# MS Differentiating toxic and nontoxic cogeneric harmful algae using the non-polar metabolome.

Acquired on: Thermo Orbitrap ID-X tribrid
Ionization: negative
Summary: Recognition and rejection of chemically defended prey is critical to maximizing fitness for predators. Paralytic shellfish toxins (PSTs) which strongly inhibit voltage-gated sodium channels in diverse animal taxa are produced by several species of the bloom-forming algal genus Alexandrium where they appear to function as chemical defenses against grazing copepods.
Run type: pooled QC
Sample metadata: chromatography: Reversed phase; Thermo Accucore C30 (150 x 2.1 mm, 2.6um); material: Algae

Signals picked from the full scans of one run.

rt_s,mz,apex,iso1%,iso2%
280,1001.565,2.8e5,68,-
280,802.531,1.9e5,-,-
280,702.508,2.5e5,44,-
280,780.509,2.1e5,49,-
280,734.519,1.2e5,-,-
281,708.561,2.1e5,-,-
281,1311.081,1.4e5,107,-
281,1094.650,1.4e5,73,-
281,533.043,1.2e5,-,-
281,1029.596,4.3e5,56,29
281,760.504,4.1e5,42,-
281,1074.621,2.7e5,-,-
281,642.496,2.4e5,-,-
281,849.573,2.0e5,50,-
281,673.521,2.0e5,-,-
281,1250.290,1.9e5,-,-
281,689.584,1.5e5,-,-
281,780.521,1.4e5,-,-
281,719.518,1.3e5,-,-
282,674.517,6.7e5,-,-
282,751.693,2.3e5,33,-
282,1242.016,2.3e5,90,53
282,1656.163,2.2e5,82,61
282,784.496,1.8e5,51,-
282,677.515,1.6e5,53,-
282,1249.289,1.5e5,-,-
282,748.515,1.4e5,45,-
282,1146.261,1.4e5,70,82
282,1213.029,1.3e5,-,-
282,1013.602,1.2e5,64,-
283,743.532,5.5e5,43,37
283,1214.025,4.7e5,107,47
283,951.513,2.8e5,72,-
283,1365.976,2.1e5,-,-
283,703.527,2.0e5,63,-
283,1110.966,1.9e5,68,-
283,676.513,1.9e5,-,-
283,1170.002,1.6e5,69,-
283,692.547,5.0e5,44,-
283,566.479,2.7e5,-,-
